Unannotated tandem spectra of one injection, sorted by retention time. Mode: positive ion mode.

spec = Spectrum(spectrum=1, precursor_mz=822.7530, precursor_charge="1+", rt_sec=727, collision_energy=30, mz=[759.1401,92.0112,81.9214,419.4322,272.9375,173.0448], y=[100,88,86,82,80,75])

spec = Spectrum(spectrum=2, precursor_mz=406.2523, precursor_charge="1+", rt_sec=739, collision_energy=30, mz=[406.2516,391.2245,295.9922,217.8092,211.8575,87.0850,127.0808,68.0481], y=[100,5,4,4,3,3,3,3])

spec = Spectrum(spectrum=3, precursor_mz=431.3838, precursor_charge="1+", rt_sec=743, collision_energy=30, mz=[81.0695,226.8965,189.7789,93.0567,90.9552,88.0240,67.0541], y=[100,69,68,68,63,62,60])

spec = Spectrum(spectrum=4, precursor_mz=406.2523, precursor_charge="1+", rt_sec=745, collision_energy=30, mz=[406.2524,391.2257,92.0089,263.0634,118.9820], y=[100,6,6,3,2])

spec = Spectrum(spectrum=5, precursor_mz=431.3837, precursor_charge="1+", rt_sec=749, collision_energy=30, mz=[95.0852,215.4111,81.1356,93.5279,67.9029,92.0116,51.4345], y=[100,78,67,66,64,62,57])

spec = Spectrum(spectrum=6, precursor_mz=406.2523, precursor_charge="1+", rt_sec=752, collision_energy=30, mz=[406.2498,391.2224,92.0095,218.9442,270.1030,119.0850,52.9946], y=[100,5,3,3,2,2,2])

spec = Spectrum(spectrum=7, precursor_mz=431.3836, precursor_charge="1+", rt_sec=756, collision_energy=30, mz=[355.6283,216.5056,269.2593,106.2186,63.4926,90.7748,83.8767,81.0695,74.4890,55.2204,88.3811,53.6339,83.6399,62.4485], y=[100,96,93,91,90,85,84,84,83,83,82,78,75,73])

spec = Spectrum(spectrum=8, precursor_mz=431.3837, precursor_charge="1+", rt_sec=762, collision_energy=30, mz=[92.0087,212.0043,185.2021,195.3177,53.3213], y=[100,48,45,45,33])

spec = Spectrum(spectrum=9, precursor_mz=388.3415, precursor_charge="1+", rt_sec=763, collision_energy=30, mz=[272.1183,239.9991,91.0540,143.8337,220.2558,121.0846,156.8438], y=[100,87,86,84,82,79,79])

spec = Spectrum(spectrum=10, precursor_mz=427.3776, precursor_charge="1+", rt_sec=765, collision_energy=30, mz=[96.7616,83.4683,80.6950,71.7019,60.6775,57.6166,50.7159], y=[100,100,94,89,86,83,77])

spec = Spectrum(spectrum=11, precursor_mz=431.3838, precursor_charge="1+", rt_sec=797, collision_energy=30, mz=[92.0094,124.5083,110.6034,99.8376,272.1652,67.7279,86.9196], y=[100,88,86,84,83,75,75])

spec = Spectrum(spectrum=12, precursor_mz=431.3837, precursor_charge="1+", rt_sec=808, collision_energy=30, mz=[140.6965,112.2702,92.0073,99.8750,57.6011,59.5882,53.7913], y=[100,94,88,77,76,75,73])

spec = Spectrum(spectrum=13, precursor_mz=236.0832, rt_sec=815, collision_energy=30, mz=[236.0824,92.0088,140.9907,88.9196], y=[100,5,5,4])

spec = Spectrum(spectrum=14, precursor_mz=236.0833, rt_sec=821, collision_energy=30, mz=[236.0823,170.4522,65.6066,117.3411,63.3928,53.6519], y=[100,3,3,3,3,2])

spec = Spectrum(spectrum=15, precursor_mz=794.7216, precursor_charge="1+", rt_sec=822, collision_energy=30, mz=[509.1823,299.7881,433.9892,470.7171,684.8678,381.1052], y=[100,98,95,94,94,92])

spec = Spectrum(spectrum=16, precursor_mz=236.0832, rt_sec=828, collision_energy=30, mz=[236.0824,151.4020,92.0101,120.6330,80.4341,103.0847,110.6343,100.2662,116.2173,53.5325], y=[100,3,3,3,3,3,3,3,3,3])

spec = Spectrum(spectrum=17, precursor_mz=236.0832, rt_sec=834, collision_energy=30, mz=[236.0823,92.0099,111.0016,51.0273,193.0618], y=[100,6,5,5,5])

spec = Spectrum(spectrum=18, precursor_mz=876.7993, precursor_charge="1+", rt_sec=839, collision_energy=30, mz=[246.8171,355.4016,425.6895,301.9886,143.8706], y=[100,97,96,93,90])

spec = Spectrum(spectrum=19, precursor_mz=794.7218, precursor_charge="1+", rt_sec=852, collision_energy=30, mz=[92.0102,722.6512,784.4547,109.1291,375.0664,271.9779], y=[100,28,28,25,24,22])

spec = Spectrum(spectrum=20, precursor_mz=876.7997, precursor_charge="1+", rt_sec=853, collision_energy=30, mz=[575.5794,143.9111,657.5797,260.0094,570.2856,304.0771,258.3235,159.0581,148.9470,104.0593], y=[100,100,98,98,96,94,90,87,82,74])

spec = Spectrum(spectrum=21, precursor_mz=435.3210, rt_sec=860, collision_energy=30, mz=[329.7547,67.9785,319.8499,346.0681,326.8496,143.8962,225.7423,119.0700,92.0104,78.1082], y=[100,95,94,93,92,89,85,83,80,76])

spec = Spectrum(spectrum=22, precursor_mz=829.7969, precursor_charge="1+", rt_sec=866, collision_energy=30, mz=[92.0078,638.9223,103.0558,120.9246], y=[100,25,23,21])

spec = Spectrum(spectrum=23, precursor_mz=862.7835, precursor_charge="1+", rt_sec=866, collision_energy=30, mz=[92.0073,92.0132,696.1732,809.3862,321.0277,180.0646,192.9658,168.1882,77.9856,66.9382,61.9804], y=[100,61,43,42,36,33,32,30,30,28,27])

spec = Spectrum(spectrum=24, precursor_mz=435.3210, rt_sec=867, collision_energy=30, mz=[308.6885,212.1433,92.0111,194.9711,92.0954,148.0958,74.9063], y=[100,94,92,87,84,81,78])

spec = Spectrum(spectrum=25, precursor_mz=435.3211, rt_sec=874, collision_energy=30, mz=[174.0889,149.0221,92.0085,356.1263,106.0559,179.8303,381.8459,428.9105,74.0019], y=[100,85,83,76,76,75,74,74,63])

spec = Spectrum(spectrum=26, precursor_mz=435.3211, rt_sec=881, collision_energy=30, mz=[76.4560,288.9951,189.2848,175.0218,168.7422,72.6680,60.2372,57.4468,53.2902,60.2138], y=[100,94,90,84,83,73,66,65,64,59])

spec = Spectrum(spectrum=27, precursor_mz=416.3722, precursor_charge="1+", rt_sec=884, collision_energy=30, mz=[226.9275,394.7903,273.8592,68.0021,74.9711,173.8222,92.0074,225.1440,214.8064,92.1289,92.9979], y=[100,96,91,90,86,84,83,82,82,79,79])

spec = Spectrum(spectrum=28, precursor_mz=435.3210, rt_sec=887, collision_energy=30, mz=[424.3771,234.0343,185.1806,140.0691,58.0480,64.9732,60.0702], y=[100,74,68,66,59,56,54])

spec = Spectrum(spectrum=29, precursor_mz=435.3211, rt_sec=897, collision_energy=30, mz=[92.0085,252.2075,253.3577,120.8412,60.2417,54.3740,56.7293,50.1000], y=[100,87,78,71,58,56,54,49])

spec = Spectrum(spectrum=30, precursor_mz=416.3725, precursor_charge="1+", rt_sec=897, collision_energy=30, mz=[92.0095,147.0646,346.3546,227.0950,129.0547,201.9721,90.0303,238.0673,225.0716,82.9805,64.9099], y=[100,61,59,58,57,56,55,55,53,42,40])

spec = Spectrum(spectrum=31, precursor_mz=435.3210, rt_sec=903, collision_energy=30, mz=[129.0997,349.5803,138.8390,176.7383,154.9885,98.5611,66.6180,65.1071], y=[100,97,92,86,82,82,77,77])

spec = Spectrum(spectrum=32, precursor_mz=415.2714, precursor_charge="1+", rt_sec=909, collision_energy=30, mz=[415.2739,303.1483,302.1425,92.0099,317.9481,337.0199,338.9299,80.9692], y=[100,32,17,16,13,12,11,10])

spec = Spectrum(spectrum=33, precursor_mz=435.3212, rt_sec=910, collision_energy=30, mz=[197.2183,422.3797,354.9756,112.0315,330.9254,256.1634,54.0331], y=[100,95,95,90,89,88,73])

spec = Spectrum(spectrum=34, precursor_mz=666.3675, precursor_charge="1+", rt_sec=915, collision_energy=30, mz=[92.0086,621.3063,509.1771,199.2379,120.8689], y=[100,50,48,28,27])

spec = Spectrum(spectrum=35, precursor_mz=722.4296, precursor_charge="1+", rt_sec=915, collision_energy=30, mz=[102.1275,399.3906,215.7546,625.2838,92.0077,52.9614], y=[100,6,5,5,4,4])

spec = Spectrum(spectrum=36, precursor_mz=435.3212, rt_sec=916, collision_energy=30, mz=[92.0065,135.7130,196.4850,69.3491,86.0129,97.2172,62.9704,158.4433,62.4592], y=[100,98,98,94,89,88,88,86,83])

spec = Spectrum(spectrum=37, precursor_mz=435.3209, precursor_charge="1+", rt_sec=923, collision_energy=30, mz=[113.0910,92.0098,174.9450,264.0715,305.7360,107.8825,119.8694], y=[100,91,89,87,82,81,81])

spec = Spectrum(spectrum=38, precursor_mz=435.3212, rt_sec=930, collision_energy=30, mz=[272.1501,92.0096,120.9850,111.0693,53.8990], y=[100,78,78,72,62])

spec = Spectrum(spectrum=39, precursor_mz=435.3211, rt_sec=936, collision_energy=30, mz=[92.0094,126.9181,175.2218,58.9657], y=[100,99,91,75])

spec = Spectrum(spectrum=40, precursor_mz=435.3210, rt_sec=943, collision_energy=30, mz=[92.0112,352.9924,274.2762,105.0785,50.9278], y=[100,82,81,73,62])

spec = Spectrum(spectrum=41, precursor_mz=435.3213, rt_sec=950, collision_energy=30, mz=[301.2704,280.0422,271.8927,175.9698,166.1465,81.9735,137.1609], y=[100,95,89,87,86,79,79])

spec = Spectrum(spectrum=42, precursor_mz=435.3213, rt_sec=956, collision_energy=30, mz=[92.0102,118.0143,217.8105,292.0968,169.0686,78.9500], y=[100,85,83,78,76,65])

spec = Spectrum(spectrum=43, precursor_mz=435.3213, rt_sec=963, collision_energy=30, mz=[76.7850,242.2068,220.8118,92.0093,108.6366,53.6056], y=[100,92,90,88,86,80])

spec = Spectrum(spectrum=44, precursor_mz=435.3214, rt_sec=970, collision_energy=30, mz=[120.9761,122.4905,74.8693,71.5938,88.0737,71.6397], y=[100,82,82,77,76,75])

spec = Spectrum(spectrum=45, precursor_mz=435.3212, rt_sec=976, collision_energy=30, mz=[250.3882,97.9283,173.3906,181.0865,70.7109,88.8167,70.9671,80.1266,51.2454,59.3746,50.4186,53.1945], y=[100,93,91,91,84,82,77,75,72,69,65,65])

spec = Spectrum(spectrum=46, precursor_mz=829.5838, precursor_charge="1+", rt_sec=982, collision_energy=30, mz=[219.1735,367.7223,228.8613,258.9315,350.8138,83.0697], y=[100,73,73,71,65,60])

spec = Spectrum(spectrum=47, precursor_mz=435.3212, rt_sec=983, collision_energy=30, mz=[149.0224,390.9964,92.0094,190.9261,384.9980,347.1902], y=[100,88,86,86,83,82])

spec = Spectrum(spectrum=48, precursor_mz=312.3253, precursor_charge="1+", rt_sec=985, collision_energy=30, mz=[312.3251,92.0073,92.0132,249.1655,298.3102,90.8639,71.9893,222.2033,289.7284,67.0620,59.9891], y=[100,9,5,4,3,3,3,3,3,3,2])

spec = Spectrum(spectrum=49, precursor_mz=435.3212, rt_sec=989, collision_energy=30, mz=[172.8281,278.4684,74.7898,116.7559,124.6057,71.7909,72.6071,57.1486], y=[100,94,92,86,84,83,81,69])

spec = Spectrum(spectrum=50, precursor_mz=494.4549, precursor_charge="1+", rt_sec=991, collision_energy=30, mz=[102.1274,103.1308,400.9555,102.9841,60.0673], y=[100,38,16,16,13])

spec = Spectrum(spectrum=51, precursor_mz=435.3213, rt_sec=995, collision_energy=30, mz=[175.2659,59.6351,92.4408,90.4659], y=[100,84,83,82])

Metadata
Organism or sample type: Mus musculus
Mass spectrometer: Thermo Q Exactive Orbitrap
Cobalamin: 500 nM
Genotype: Bckdha knockout
Time: 96 h
Material: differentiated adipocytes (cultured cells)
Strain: 3T3-L1
Dose: 100 uM
Treatment: iso-FA 16:0[D7] tracer
Title: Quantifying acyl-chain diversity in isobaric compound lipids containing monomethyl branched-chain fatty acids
